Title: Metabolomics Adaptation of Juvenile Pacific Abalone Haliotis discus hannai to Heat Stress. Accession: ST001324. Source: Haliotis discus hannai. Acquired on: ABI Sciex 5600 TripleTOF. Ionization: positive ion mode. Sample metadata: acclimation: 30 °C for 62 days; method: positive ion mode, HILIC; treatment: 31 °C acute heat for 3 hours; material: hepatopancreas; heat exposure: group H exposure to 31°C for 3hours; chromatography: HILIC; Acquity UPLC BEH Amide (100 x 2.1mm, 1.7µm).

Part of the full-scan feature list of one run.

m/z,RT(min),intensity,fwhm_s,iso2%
609.314,2.34,3.0e3,4,-
647.337,2.34,2.4e3,16,-
484.302,2.34,2.3e3,4,-
250.091,2.34,2.3e3,3,-
83.048,2.34,2.1e3,19,-
700.449,2.34,1.9e3,3,-
312.115,2.34,1.9e3,4,-
416.249,2.34,1.8e3,6,-
465.254,2.34,1.7e3,12,-
278.133,2.34,1.7e3,4,-
231.169,2.35,1.4e4,24,-
271.138,2.35,2.7e3,4,-
159.075,2.35,2.3e3,4,-
333.176,2.35,2.2e3,3,-
395.200,2.35,1.9e3,9,-
244.165,2.35,1.8e3,18,-
344.252,2.35,1.7e3,23,-
186.220,2.36,8.3e3,4,-
212.164,2.36,6.7e3,5,-
375.212,2.36,4.0e3,13,-
110.070,2.36,3.5e3,4,-
470.368,2.36,1.9e3,8,-
127.031,2.38,2.0e4,47,-
167.078,2.38,1.2e4,24,-
154.042,2.38,1.2e4,42,-
234.107,2.38,6.0e3,5,-
166.084,2.38,1.9e3,5,-
256.089,2.38,1.9e3,4,-
690.529,2.38,1.8e3,11,-
82.064,2.38,1.7e3,36,-
239.088,2.38,1.7e3,14,-
762.488,2.39,1.2e4,2,11
184.063,2.39,1.1e4,4,-
650.435,2.39,4.7e3,5,-
180.100,2.39,4.4e3,5,-
238.127,2.39,2.2e3,4,-
381.347,2.39,1.8e3,4,-
423.274,2.39,1.8e3,5,-
475.323,2.40,2.1e4,14,5
226.135,2.40,1.3e4,3,-
107.048,2.40,8.1e3,5,-
188.090,2.40,4.3e3,8,-
112.049,2.40,3.9e3,5,-
530.418,2.40,3.5e3,3,-
253.151,2.40,2.5e3,15,-
314.242,2.40,2.3e3,4,-
388.254,2.40,2.0e3,6,-
280.161,2.41,6.6e3,28,-
726.466,2.41,4.1e3,3,-
358.244,2.41,3.2e3,5,-
311.046,2.41,2.6e3,5,-
748.471,2.41,1.8e3,3,-
111.043,2.43,1.3e4,42,-
482.416,2.43,7.9e3,7,-
764.283,2.43,6.2e3,16,-
551.263,2.43,5.3e3,5,-
651.477,2.43,2.3e3,3,-
168.173,2.43,2.0e3,8,-
466.386,2.43,1.7e3,10,-
393.245,2.44,2.0e4,12,3
502.387,2.44,1.7e4,3,-
372.269,2.44,1.1e4,21,-
159.112,2.44,5.3e3,5,-
464.370,2.44,5.3e3,7,-
187.106,2.44,5.2e3,5,-
204.133,2.44,2.9e3,4,-
130.158,2.45,1.9e4,4,-
462.355,2.45,1.2e4,8,-
361.028,2.45,1.1e4,6,-
357.212,2.45,5.8e3,12,-
382.989,2.45,5.6e3,5,-
510.217,2.45,2.2e3,4,-
532.200,2.45,1.8e3,5,-
329.056,2.47,1.3e4,5,-
885.018,2.47,7.0e3,5,-
478.386,2.47,5.9e3,6,-
375.128,2.47,3.7e3,4,-
225.159,2.47,3.3e3,4,-
234.975,2.47,2.6e3,5,-
472.339,2.47,2.0e3,4,-
360.020,2.47,1.8e3,5,-
515.314,2.47,1.7e3,5,-
232.128,2.48,2.1e4,4,-
680.482,2.48,9.3e3,7,-
170.080,2.48,7.0e3,5,-
523.237,2.48,4.2e3,4,-
142.042,2.48,2.0e3,32,-
166.071,2.49,1.3e4,4,-
141.065,2.49,1.1e4,4,-
766.297,2.49,8.6e3,13,14
460.340,2.49,8.1e3,5,-
650.472,2.49,5.8e3,7,-
442.385,2.49,4.9e3,7,-
254.109,2.49,3.9e3,4,-
562.347,2.49,3.9e3,6,-
436.340,2.49,3.6e3,6,-
381.175,2.49,3.2e3,6,-
219.111,2.49,3.2e3,4,-
294.178,2.49,2.4e3,16,-
234.041,2.49,2.3e3,6,-
298.082,2.49,2.1e3,29,-
468.401,2.50,8.3e3,7,-
182.190,2.50,2.6e3,4,-
260.073,2.50,2.6e3,5,-
152.026,2.50,1.7e3,4,-
262.138,2.52,7.7e3,4,-
244.128,2.52,5.2e3,4,-
612.367,2.52,3.7e3,4,-
445.298,2.52,2.8e3,6,-
326.181,2.52,2.4e3,6,-
284.120,2.52,1.8e3,4,-
498.399,2.53,1.2e4,11,8
170.152,2.53,5.1e3,14,-
150.076,2.53,3.6e3,4,-
558.316,2.53,2.3e3,6,-
362.229,2.53,2.1e3,3,-
434.324,2.53,1.8e3,8,-
282.119,2.54,3.9e3,4,-
622.442,2.54,2.4e3,4,-
239.101,2.54,1.9e3,3,-
441.374,2.55,1.5e4,4,-
408.309,2.55,1.0e4,5,-
556.301,2.55,6.9e3,4,-
255.132,2.55,4.7e3,19,-
320.180,2.55,3.0e3,4,-
844.543,2.55,1.9e3,4,-
620.390,2.55,1.8e3,10,-
530.285,2.56,1.1e4,6,-
652.452,2.56,9.5e3,5,-
643.213,2.56,2.9e3,4,-
169.096,2.56,2.6e3,7,-
552.267,2.56,2.4e3,4,-
351.212,2.56,2.3e3,7,-
110.059,2.56,2.0e3,12,-
650.437,2.56,1.8e3,4,-
343.295,2.58,2.0e4,4,-
528.270,2.58,1.5e4,4,-
412.341,2.58,1.4e4,5,-
209.163,2.58,1.1e4,3,-
211.107,2.58,1.0e4,7,-
313.136,2.58,9.6e3,6,-
575.230,2.58,9.0e3,4,12
229.117,2.58,9.0e3,10,-
594.374,2.58,8.2e3,4,-
240.231,2.58,7.4e3,4,-
269.110,2.58,7.3e3,7,-
267.058,2.58,6.9e3,5,-
757.241,2.58,6.2e3,14,-
224.065,2.58,6.0e3,4,-
473.295,2.58,5.3e3,4,-
133.048,2.58,5.0e3,4,-
413.022,2.58,4.1e3,5,-
1017.717,2.58,3.2e3,4,-
314.243,2.58,3.2e3,19,-
550.252,2.58,3.1e3,4,-
674.434,2.58,2.9e3,4,-
168.953,2.58,2.8e3,6,-
591.201,2.58,2.7e3,3,-
605.236,2.58,2.6e3,6,-
771.161,2.58,2.6e3,3,-
347.191,2.58,2.4e3,4,-
428.033,2.58,2.4e3,5,-
388.217,2.58,2.0e3,8,-
511.114,2.58,2.0e3,4,-
220.024,2.58,2.0e3,6,-
655.148,2.58,1.9e3,4,-
491.296,2.58,1.9e3,8,-
96.007,2.58,1.8e3,3,-
183.964,2.58,1.8e3,6,-
818.258,2.58,1.8e3,15,-
636.309,2.58,1.7e3,8,-
527.091,2.58,1.7e3,4,-
637.226,2.58,1.7e3,8,-
705.282,2.59,1.9e4,15,-
234.107,2.59,8.6e3,4,-
762.276,2.59,6.9e3,16,-
798.559,2.59,3.2e3,6,-
397.170,2.59,2.8e3,5,-
139.121,2.59,2.3e3,6,-
198.042,2.59,2.1e3,4,-
99.079,2.59,2.0e3,44,-
1093.732,2.59,1.8e3,4,-
668.394,2.59,1.8e3,4,-
290.267,2.60,9.6e3,3,-
273.144,2.60,7.9e3,12,-
256.089,2.60,5.2e3,5,-
567.257,2.60,4.9e3,9,-
419.152,2.60,4.8e3,4,-
462.318,2.60,4.0e3,5,-
291.154,2.60,3.5e3,15,-
426.194,2.60,2.5e3,8,-
369.174,2.60,2.5e3,4,-
298.082,2.60,1.9e3,8,-
583.253,2.61,1.5e4,6,18
336.169,2.61,1.1e4,2,-
770.529,2.61,2.4e3,5,-
346.257,2.61,2.0e3,6,-
535.263,2.61,1.9e3,4,-
293.209,2.61,1.7e3,10,-
759.256,2.62,2.0e4,8,-
761.270,2.62,1.5e4,14,-
262.178,2.62,1.4e4,3,-
281.169,2.62,7.0e3,5,-
703.266,2.62,5.2e3,24,-
83.950,2.62,3.4e3,26,-
723.291,2.62,3.1e3,26,-
622.404,2.62,3.0e3,6,-
470.367,2.62,2.6e3,12,-
467.318,2.62,2.5e3,8,-
223.063,2.62,2.2e3,21,-
416.320,2.62,2.1e3,4,-
410.324,2.62,2.0e3,11,-
352.165,2.62,1.9e3,3,-
396.308,2.63,1.5e4,5,-
357.201,2.63,1.3e4,2,-
247.128,2.63,8.1e3,7,-
144.064,2.63,7.6e3,4,-
126.054,2.63,6.9e3,4,-
384.309,2.63,6.3e3,9,-
460.303,2.63,5.2e3,4,-
168.065,2.63,4.4e3,5,-
206.089,2.63,2.3e3,19,-
103.053,2.65,5.1e3,3,-
522.376,2.65,5.0e3,4,-
79.054,2.65,3.8e3,3,-
77.038,2.65,2.6e3,4,-
196.180,2.65,2.3e3,3,-
201.158,2.65,2.0e3,19,-
354.237,2.65,1.8e3,25,-
382.295,2.66,1.0e4,5,-
94.039,2.66,4.1e3,4,-
152.027,2.66,3.9e3,9,-
535.270,2.66,3.1e3,7,-
172.111,2.66,2.7e3,3,-
232.174,2.66,2.1e3,9,-
110.033,2.67,2.1e4,5,-
394.293,2.67,2.1e4,5,-
114.065,2.67,1.9e4,3,-
295.065,2.67,1.4e4,4,-
175.000,2.67,1.2e4,4,-
392.278,2.67,1.0e4,3,-
136.632,2.67,7.6e3,4,-
520.361,2.67,5.6e3,4,-
457.338,2.67,4.1e3,14,-
438.319,2.67,3.0e3,8,-
439.323,2.67,2.0e3,4,-
301.247,2.67,1.9e3,20,-
424.361,2.67,1.7e3,4,-
289.084,2.68,1.4e4,14,15
315.124,2.68,7.8e3,3,-
278.105,2.68,6.6e3,21,-
155.116,2.68,6.3e3,4,-
120.018,2.68,5.4e3,5,-
762.268,2.68,4.8e3,5,-
118.085,2.68,4.5e3,31,-
469.336,2.68,4.2e3,30,-
208.118,2.68,3.3e3,3,-
237.155,2.68,3.1e3,3,-
737.265,2.68,3.0e3,5,-
704.296,2.68,2.7e3,9,-
482.403,2.68,2.6e3,17,-
182.102,2.68,2.5e3,3,-
212.127,2.68,2.2e3,18,-
681.290,2.68,2.0e3,4,-
202.143,2.68,1.9e3,4,-
126.126,2.69,1.6e4,2,-
498.376,2.69,8.5e3,3,-
708.300,2.69,6.3e3,16,-
356.278,2.69,5.3e3,6,-
564.401,2.69,4.8e3,4,-
441.341,2.69,4.8e3,18,-
245.094,2.69,4.0e3,7,-
324.228,2.69,3.8e3,8,-
200.046,2.69,3.8e3,3,-
407.363,2.69,3.3e3,2,-
81.043,2.69,3.2e3,5,-
84.080,2.69,3.2e3,4,-
704.271,2.69,3.1e3,24,-
410.199,2.69,2.6e3,8,-
378.146,2.69,2.4e3,4,-
330.241,2.69,2.0e3,6,-
446.051,2.69,1.9e3,4,-
588.338,2.69,1.9e3,4,-
408.368,2.69,1.8e3,6,-
238.092,2.70,1.8e4,3,-
594.354,2.70,1.1e4,4,-
242.057,2.70,5.4e3,3,-
637.325,2.70,4.3e3,5,-
329.004,2.70,4.1e3,3,-
442.349,2.70,3.9e3,4,-
98.070,2.70,2.9e3,4,-
610.325,2.70,2.8e3,3,-
615.343,2.70,2.7e3,4,-
307.094,2.70,2.6e3,17,-
496.361,2.70,2.4e3,3,-
596.368,2.71,1.2e4,4,-
562.384,2.71,5.2e3,4,-
102.126,2.71,4.7e3,4,-
758.271,2.71,4.1e3,10,-
252.143,2.71,3.7e3,3,-
656.060,2.71,2.7e3,6,-
650.345,2.71,2.7e3,3,-
603.063,2.71,2.1e3,5,-
324.225,2.71,1.9e3,6,-
414.320,2.71,1.8e3,4,-
213.159,2.71,1.7e3,7,-
166.085,2.72,8.6e3,3,-
608.308,2.72,3.7e3,3,-
174.090,2.72,3.3e3,3,-
584.369,2.72,2.6e3,4,-
554.357,2.72,2.1e3,3,-
586.319,2.72,1.9e3,3,-
592.335,2.73,1.6e4,5,-
560.367,2.73,4.5e3,4,-
1119.730,2.73,4.3e3,3,60
194.094,2.73,3.5e3,4,-
104.928,2.73,2.6e3,79,-
470.382,2.73,2.0e3,3,-
291.195,2.73,1.9e3,8,-
1139.700,2.74,1.7e4,3,63
567.322,2.74,1.4e4,3,-
707.297,2.74,1.3e4,16,-
558.351,2.74,1.2e4,4,-
466.350,2.74,8.9e3,3,-
622.313,2.74,7.4e3,3,-
1135.663,2.74,6.2e3,3,-
582.293,2.74,4.7e3,4,-
648.328,2.74,3.9e3,3,-
248.123,2.74,3.1e3,4,-
526.327,2.75,1.2e4,4,-
568.597,2.75,6.0e3,4,-
412.301,2.75,5.2e3,6,-
1099.666,2.75,4.4e3,3,-
1109.654,2.75,4.1e3,3,-
1125.682,2.75,3.5e3,3,-
618.260,2.75,2.2e3,3,-
283.048,2.75,2.0e3,8,-
495.057,2.75,2.0e3,7,-
1091.701,2.76,1.5e4,3,-
1092.698,2.76,1.0e4,4,-
280.161,2.76,4.1e3,8,-
601.379,2.76,2.2e3,3,-
1097.139,2.76,2.1e3,3,-
436.304,2.76,2.1e3,8,-
410.172,2.76,1.7e3,3,-
540.654,2.77,1.0e4,6,-
516.387,2.77,3.2e3,3,-
1068.701,2.77,2.9e3,8,-
342.262,2.78,1.6e4,4,-
464.332,2.78,9.0e3,5,-
236.164,2.78,4.0e3,4,-
580.276,2.78,3.9e3,3,-
1075.664,2.78,3.6e3,3,-
130.158,2.78,3.3e3,5,-
1105.624,2.78,2.9e3,3,94
1043.701,2.80,1.5e4,4,-
480.343,2.80,1.3e4,3,-
577.402,2.80,1.2e4,4,-
620.298,2.80,1.1e4,3,-
1037.653,2.80,9.6e3,4,-
1041.684,2.80,9.1e3,3,-
504.341,2.80,8.2e3,4,-
186.122,2.80,6.0e3,3,-
554.320,2.80,4.1e3,3,-
616.246,2.80,3.1e3,3,-
539.161,2.80,2.4e3,34,-
458.339,2.80,2.2e3,2,-
1074.652,2.80,2.2e3,3,-
1051.664,2.80,2.1e3,4,-
200.126,2.80,2.0e3,4,-
87.042,2.81,1.1e4,3,-
1039.667,2.81,7.5e3,4,-
235.179,2.81,4.8e3,3,-
93.069,2.81,3.0e3,10,-
393.333,2.81,2.9e3,3,-
249.145,2.81,2.3e3,8,-
624.308,2.81,1.9e3,3,-
373.269,2.81,1.7e3,13,-
328.248,2.82,9.4e3,4,-
540.304,2.82,8.2e3,3,-
598.386,2.82,6.6e3,3,-
631.514,2.82,4.3e3,4,-
478.325,2.82,4.0e3,4,-
514.964,2.82,3.5e3,3,-
170.154,2.82,3.3e3,9,-
704.266,2.82,1.7e3,4,-
532.336,2.83,1.2e4,4,-
226.082,2.83,1.0e4,3,-
575.388,2.83,5.9e3,3,-
488.951,2.83,5.7e3,3,-
157.042,2.83,5.3e3,8,-
112.049,2.83,4.5e3,3,-
1013.653,2.83,4.3e3,3,-
273.144,2.83,4.0e3,8,-
721.276,2.83,2.4e3,24,-
208.070,2.83,2.3e3,3,-
211.107,2.83,1.8e3,3,-
568.336,2.84,1.3e4,4,-
506.321,2.84,1.1e4,4,-
1033.617,2.84,9.6e3,3,-
